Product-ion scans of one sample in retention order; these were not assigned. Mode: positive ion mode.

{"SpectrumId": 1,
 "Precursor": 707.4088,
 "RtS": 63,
 "peaks": [[84.079, 164], [127.086, 111], [129.103, 891], [172.080, 124], [176.080, 122], [186.125, 704], [187.124, 190], [211.164, 113], [219.150, 395], [244.007, 113], [247.145, 117], [258.144, 326], [276.154, 230], [288.130, 139], [314.125, 124], [315.167, 271], [333.191, 260], [395.149, 126], [395.705, 122], [432.266, 143], [461.287, 232], [532.054, 128], [543.287, 124], [561.303, 480], [609.620, 124], [614.041, 122], [618.318, 158], [707.403, 1000]]}

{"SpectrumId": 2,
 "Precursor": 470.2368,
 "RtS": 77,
 "peaks": [[86.059, 536], [87.063, 446], [90.056, 387], [112.052, 351], [116.069, 356], [127.085, 514], [136.077, 414], [141.100, 320], [147.078, 640], [152.058, 964], [171.077, 761], [173.058, 383], [197.108, 487], [223.134, 279], [225.143, 279], [226.120, 478], [240.140, 500], [285.152, 297], [291.992, 347], [313.149, 315], [315.162, 450], [339.172, 527], [352.681, 351], [361.688, 644], [362.187, 446], [425.714, 360], [427.250, 536], [455.238, 1000]]}

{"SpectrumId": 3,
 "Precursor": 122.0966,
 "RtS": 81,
 "peaks": [[77.038, 437], [78.042, 80], [78.985, 22], [79.054, 451], [80.057, 35], [81.033, 23], [95.049, 135], [96.054, 36], [103.021, 27], [103.053, 463], [104.055, 101], [105.046, 62], [105.070, 1000], [106.073, 117]]}

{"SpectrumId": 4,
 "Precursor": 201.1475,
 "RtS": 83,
 "peaks": [[81.035, 36], [83.059, 41], [85.078, 49], [86.096, 1000], [96.961, 85], [99.055, 45], [112.086, 45], [113.092, 39], [115.088, 80], [116.069, 261], [121.068, 36], [128.949, 101], [130.096, 96], [130.965, 36], [133.096, 66], [135.950, 49], [140.152, 38], [141.066, 56], [150.975, 39], [156.116, 96], [157.110, 62], [158.089, 196], [158.984, 48], [159.094, 47], [175.119, 678], [184.171, 37], [186.088, 49], [194.122, 85]]}

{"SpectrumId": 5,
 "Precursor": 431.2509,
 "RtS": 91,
 "peaks": [[86.095, 271], [87.030, 29], [87.100, 35], [120.072, 54], [127.086, 25], [131.060, 25], [142.123, 85], [143.123, 28], [152.108, 23], [156.081, 28], [162.095, 23], [166.086, 32], [171.115, 30], [181.098, 25], [187.145, 216], [197.130, 29], [199.109, 62], [208.097, 25], [215.140, 70], [216.100, 31], [217.119, 1000], [218.124, 66], [234.113, 147], [263.098, 23], [266.189, 28], [280.118, 173], [281.123, 31], [318.172, 40]]}

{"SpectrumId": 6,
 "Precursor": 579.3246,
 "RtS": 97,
 "peaks": [[86.092, 109], [115.085, 139], [120.078, 141], [145.105, 95], [235.043, 105], [245.075, 89], [253.160, 151], [264.183, 99], [270.199, 173], [274.159, 123], [279.148, 99], [291.164, 125], [292.137, 95], [293.115, 264], [296.116, 117], [316.116, 127], [320.068, 93], [325.114, 99], [334.103, 95], [338.922, 93], [339.205, 97], [344.097, 93], [413.232, 103], [415.121, 109], [416.262, 372], [430.518, 101], [466.258, 95], [579.325, 1000]]}

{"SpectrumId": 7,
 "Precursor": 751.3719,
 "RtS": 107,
 "peaks": [[85.083, 105], [143.086, 97], [226.077, 95], [283.098, 163], [286.147, 213], [301.188, 374], [302.199, 136], [321.969, 105], [341.051, 103], [352.163, 95], [375.131, 97], [380.153, 213], [439.227, 141], [469.284, 124], [470.279, 103], [477.103, 167], [490.196, 105], [526.303, 107], [536.189, 109], [546.492, 132], [553.263, 97], [622.028, 136], [644.790, 107], [651.471, 134], [661.982, 101], [666.078, 112], [672.727, 103], [751.376, 1000]]}

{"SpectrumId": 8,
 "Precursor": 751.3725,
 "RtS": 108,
 "peaks": [[226.098, 96], [227.763, 126], [244.168, 114], [252.138, 122], [301.196, 92], [363.071, 84], [380.160, 143], [394.163, 86], [412.232, 106], [436.207, 110], [439.078, 86], [466.424, 126], [467.141, 83], [469.278, 118], [470.686, 128], [520.423, 92], [539.750, 88], [541.154, 98], [548.619, 92], [562.924, 100], [604.854, 104], [625.014, 108], [629.511, 116], [646.848, 92], [655.221, 140], [693.332, 90], [748.837, 104], [751.367, 1000]]}

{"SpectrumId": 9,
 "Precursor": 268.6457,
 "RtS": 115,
 "peaks": [[84.079, 20], [86.095, 40], [98.059, 42], [120.080, 84], [121.085, 22], [141.102, 46], [166.124, 28], [175.121, 61], [183.151, 243], [184.155, 28], [210.157, 26], [211.144, 1000], [212.148, 72], [253.165, 73]]}

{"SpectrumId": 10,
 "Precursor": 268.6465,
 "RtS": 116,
 "peaks": [[84.044, 22], [84.080, 45], [86.096, 22], [88.040, 22], [98.059, 84], [112.087, 45], [113.108, 40], [120.080, 133], [121.087, 24], [138.128, 26], [141.101, 57], [155.080, 22], [158.092, 42], [166.125, 72], [175.119, 40], [183.149, 399], [184.145, 24], [211.144, 1000], [212.146, 66], [225.173, 21], [253.163, 74]]}

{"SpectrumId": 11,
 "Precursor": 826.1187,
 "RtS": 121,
 "peaks": [[146.059, 37], [188.071, 323], [189.075, 31], [205.098, 102], [622.028, 1000], [623.031, 107], [624.042, 35]]}

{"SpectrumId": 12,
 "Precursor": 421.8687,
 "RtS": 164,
 "peaks": [[84.046, 107], [84.079, 151], [86.095, 623], [87.053, 95], [115.088, 182], [116.069, 193], [120.080, 246], [143.119, 1000], [144.120, 144], [159.093, 106], [197.093, 89], [227.125, 80], [251.151, 174], [265.009, 89], [300.045, 87], [355.157, 126], [364.235, 121], [367.134, 78], [370.179, 114], [376.201, 138], [379.164, 153], [380.116, 81], [393.135, 98], [397.183, 105], [401.671, 86], [410.675, 296], [411.184, 81], [411.681, 87]]}

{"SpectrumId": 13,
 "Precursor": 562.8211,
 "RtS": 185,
 "peaks": [[86.096, 131], [101.072, 77], [120.082, 164], [169.132, 46], [171.148, 358], [195.110, 44], [197.129, 85], [199.143, 416], [200.149, 63], [217.129, 50], [227.177, 54], [245.114, 1000], [246.116, 207], [298.212, 103], [342.181, 241], [343.186, 45], [355.161, 56], [358.209, 104], [389.217, 63], [425.251, 51], [427.266, 93], [455.264, 239], [456.269, 48], [472.285, 47], [473.291, 71], [492.322, 49], [554.332, 70], [555.323, 60]]}

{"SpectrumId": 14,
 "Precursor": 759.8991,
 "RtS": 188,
 "peaks": [[116.075, 75], [136.076, 89], [173.122, 57], [182.081, 127], [199.147, 49], [199.182, 105], [203.106, 124], [213.164, 67], [227.174, 64], [238.123, 79], [272.124, 60], [302.171, 60], [324.226, 56], [326.188, 50], [335.172, 310], [340.187, 51], [353.190, 74], [425.245, 65], [437.205, 71], [438.212, 48], [534.257, 1000], [535.257, 229], [548.231, 63], [611.348, 75], [627.344, 58], [661.317, 57], [663.723, 49], [756.387, 78]]}

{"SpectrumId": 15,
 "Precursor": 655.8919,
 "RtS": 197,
 "peaks": [[111.958, 47], [167.115, 42], [197.130, 165], [199.107, 59], [199.184, 63], [213.164, 58], [227.110, 64], [227.179, 55], [230.116, 57], [261.162, 51], [263.140, 367], [331.161, 57], [343.197, 58], [360.193, 1000], [361.196, 138], [363.230, 45], [395.272, 64], [426.218, 47], [426.767, 84], [439.327, 47], [478.290, 47], [502.834, 46], [520.099, 88], [529.345, 59], [539.320, 50], [540.316, 47], [557.311, 79], [639.393, 54]]}

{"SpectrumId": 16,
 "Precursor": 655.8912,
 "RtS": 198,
 "peaks": [[86.095, 146], [120.082, 45], [136.073, 99], [167.125, 48], [169.135, 59], [195.113, 49], [197.129, 41], [199.181, 75], [227.174, 119], [233.165, 53], [263.138, 493], [264.143, 137], [296.196, 129], [312.228, 63], [331.160, 97], [360.191, 1000], [361.193, 293], [362.200, 41], [395.269, 64], [397.242, 37], [414.698, 37], [456.286, 38], [478.299, 34], [507.312, 44], [555.783, 37], [557.324, 41], [622.806, 34], [653.398, 36]]}

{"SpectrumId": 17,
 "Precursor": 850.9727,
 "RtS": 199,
 "peaks": [[86.099, 129], [116.069, 79], [126.055, 99], [213.124, 178], [228.133, 65], [229.153, 300], [230.165, 59], [260.106, 53], [310.212, 87], [312.171, 91], [326.207, 1000], [327.214, 248], [328.212, 68], [340.165, 80], [357.156, 57], [376.216, 74], [436.217, 54], [453.237, 55], [499.207, 54], [631.839, 76], [632.349, 57], [641.318, 54], [660.818, 56], [678.946, 58], [688.883, 59], [773.569, 56], [784.101, 58], [807.433, 74]]}

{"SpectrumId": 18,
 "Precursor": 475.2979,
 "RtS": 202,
 "peaks": [[86.097, 66], [110.071, 343], [120.080, 47], [138.067, 84], [183.150, 58], [184.150, 37], [211.147, 80], [223.158, 110], [229.154, 1000], [230.158, 212], [233.146, 38], [234.121, 42], [251.152, 221], [252.155, 45], [279.144, 64], [290.684, 33], [330.223, 33], [347.229, 46], [358.210, 60], [374.219, 40], [380.212, 88], [381.211, 33], [392.234, 31], [398.219, 601], [399.225, 75], [400.223, 33], [433.302, 44], [456.295, 29]]}

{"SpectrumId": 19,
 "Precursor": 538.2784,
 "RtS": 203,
 "peaks": [[86.098, 116], [120.081, 575], [121.082, 274], [128.071, 105], [129.101, 110], [132.101, 183], [136.075, 852], [137.079, 267], [182.082, 164], [200.140, 227], [233.131, 1000], [233.164, 448], [261.123, 836], [261.159, 274], [262.124, 209], [295.163, 242], [355.045, 110], [358.209, 149], [360.189, 181], [363.065, 145], [385.049, 194], [408.191, 112], [424.188, 288], [425.196, 128], [442.213, 139], [493.270, 141], [513.260, 139], [521.238, 196]]}

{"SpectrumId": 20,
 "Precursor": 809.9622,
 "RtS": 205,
 "peaks": [[159.091, 31], [195.115, 34], [197.128, 29], [200.139, 28], [212.143, 33], [219.153, 33], [228.136, 49], [263.139, 206], [272.124, 27], [355.036, 27], [360.191, 1000], [361.196, 244], [362.198, 42], [363.207, 46], [409.240, 27], [459.263, 70], [470.305, 42], [488.251, 48], [498.289, 40], [509.276, 40], [565.836, 40], [588.301, 30], [638.364, 33], [702.859, 26], [718.403, 31], [742.746, 26], [758.977, 28], [764.416, 32]]}

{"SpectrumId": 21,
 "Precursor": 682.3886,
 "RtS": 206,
 "peaks": [[128.103, 71], [136.079, 76], [169.130, 89], [173.126, 96], [183.152, 74], [197.131, 171], [198.120, 64], [213.123, 311], [213.158, 143], [226.121, 166], [230.118, 148], [263.138, 416], [264.141, 76], [296.196, 138], [330.165, 69], [340.163, 109], [341.162, 83], [360.192, 1000], [361.198, 165], [397.246, 74], [425.244, 110], [426.249, 72], [453.242, 136], [454.253, 97], [609.347, 114], [622.050, 68], [638.347, 68], [653.364, 301]]}

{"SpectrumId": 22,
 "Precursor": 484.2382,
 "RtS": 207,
 "peaks": [[104.052, 185], [167.117, 135], [171.149, 1000], [172.151, 160], [197.130, 205], [199.147, 354], [236.128, 130], [245.128, 258], [285.071, 167], [298.147, 135], [340.809, 130], [347.168, 265], [362.301, 142], [370.665, 180], [389.684, 123], [394.094, 228], [410.685, 189], [411.140, 178], [424.674, 262], [425.174, 201], [426.190, 146], [444.847, 130], [450.708, 130], [453.691, 128], [458.742, 162], [459.735, 142], [474.227, 132], [474.715, 285]]}

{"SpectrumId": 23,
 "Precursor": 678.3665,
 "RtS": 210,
 "peaks": [[102.054, 267], [150.056, 265], [171.144, 254], [199.143, 1000], [213.124, 142], [227.107, 306], [249.122, 315], [251.125, 155], [263.137, 346], [298.214, 187], [326.175, 265], [360.189, 285], [379.235, 166], [391.232, 245], [409.238, 169], [437.213, 153], [453.250, 130], [455.267, 200], [475.219, 204], [501.735, 142], [557.039, 153], [584.311, 488], [585.301, 135], [586.337, 198], [625.788, 146], [638.364, 148], [653.365, 238], [654.378, 187]]}

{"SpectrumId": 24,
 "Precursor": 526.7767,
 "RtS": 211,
 "peaks": [[84.041, 78], [108.087, 76], [120.080, 1000], [121.084, 192], [149.059, 99], [166.086, 579], [167.092, 90], [169.094, 100], [181.097, 69], [199.107, 225], [217.134, 351], [227.103, 450], [228.112, 139], [243.110, 69], [245.130, 454], [247.145, 73], [265.151, 127], [293.884, 82], [296.163, 130], [316.166, 159], [319.179, 90], [326.169, 93], [374.896, 69], [387.242, 67], [415.230, 145], [471.218, 132], [491.253, 73], [499.277, 67]]}

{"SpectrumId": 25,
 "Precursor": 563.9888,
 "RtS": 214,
 "peaks": [[84.041, 103], [86.095, 274], [110.068, 139], [116.071, 236], [122.073, 101], [138.071, 153], [169.136, 208], [187.143, 357], [197.126, 327], [215.138, 306], [217.080, 103], [229.154, 1000], [230.158, 167], [269.170, 115], [310.208, 145], [312.153, 171], [325.877, 115], [327.123, 95], [330.167, 123], [335.154, 95], [338.171, 109], [365.234, 93], [451.922, 95], [483.222, 99], [495.226, 182], [497.268, 105], [525.223, 111], [543.836, 95]]}

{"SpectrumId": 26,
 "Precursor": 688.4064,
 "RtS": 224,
 "peaks": [[86.060, 100], [116.068, 170], [183.149, 385], [184.152, 110], [211.143, 490], [212.148, 92], [222.128, 260], [229.155, 160], [250.120, 1000], [268.942, 100], [315.188, 106], [326.208, 231], [330.392, 106], [331.171, 119], [334.149, 137], [335.212, 181], [336.212, 121], [363.199, 308], [427.162, 135], [427.817, 94], [460.256, 289], [540.019, 116], [568.700, 92], [573.345, 191], [574.332, 158], [598.786, 104], [602.806, 110], [622.976, 94]]}

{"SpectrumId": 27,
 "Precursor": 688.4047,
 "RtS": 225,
 "peaks": [[110.073, 176], [116.075, 203], [126.089, 110], [183.148, 448], [193.134, 104], [207.109, 113], [211.147, 896], [222.123, 493], [250.115, 1000], [305.155, 104], [326.212, 270], [335.197, 333], [363.115, 119], [363.206, 588], [403.995, 106], [408.668, 162], [417.073, 113], [430.951, 176], [434.846, 110], [460.253, 128], [472.849, 117], [477.028, 160], [508.516, 104], [546.342, 106], [573.349, 209], [574.339, 126], [622.036, 115], [678.981, 162]]}

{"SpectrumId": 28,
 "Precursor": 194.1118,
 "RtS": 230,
 "peaks": [[84.959, 51], [98.060, 47], [98.974, 53], [101.953, 45], [107.049, 966], [108.051, 161], [109.964, 91], [114.917, 40], [121.065, 48], [126.983, 56], [133.062, 76], [135.045, 1000], [135.987, 31], [136.043, 54], [139.945, 44], [149.961, 48], [154.938, 128], [162.924, 60], [170.995, 45], [172.954, 47], [180.112, 72], [188.921, 48]]}

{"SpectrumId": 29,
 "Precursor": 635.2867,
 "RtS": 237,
 "peaks": [[75.027, 110], [104.052, 265], [120.081, 229], [141.996, 106], [174.058, 189], [187.109, 133], [201.071, 335], [219.079, 182], [226.098, 112], [247.075, 1000], [248.101, 144], [463.699, 104], [484.239, 121], [492.229, 106], [504.726, 163], [512.752, 110], [514.727, 123], [520.254, 125], [520.596, 110], [538.268, 165], [538.298, 138], [547.065, 104], [548.212, 119], [577.231, 110], [594.252, 104], [598.786, 189], [599.279, 117], [602.790, 112]]}

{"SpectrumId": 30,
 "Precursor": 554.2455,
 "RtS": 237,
 "peaks": [[80.946, 9], [120.078, 10], [182.963, 10], [224.135, 7], [234.883, 8], [245.115, 9], [269.128, 11], [348.172, 13], [351.186, 9], [410.160, 9], [414.276, 12], [430.065, 9], [436.709, 8], [443.202, 9], [479.217, 9], [484.249, 14], [488.728, 10], [493.090, 9], [500.222, 41], [500.354, 11], [507.943, 9], [518.211, 10], [519.213, 15], [536.239, 100], [537.241, 36], [538.277, 8], [552.336, 8], [554.245, 1000]]}

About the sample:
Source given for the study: multiple bacteria species
Mass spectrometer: maXis
Extract: methanol
Method: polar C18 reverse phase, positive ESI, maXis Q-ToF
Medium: fecal culture medium with bile salts
Material: bacterial culture
Strain: Clostridium sp. 7_2_43FAA
Time: 72 h anaerobic incubation
Project: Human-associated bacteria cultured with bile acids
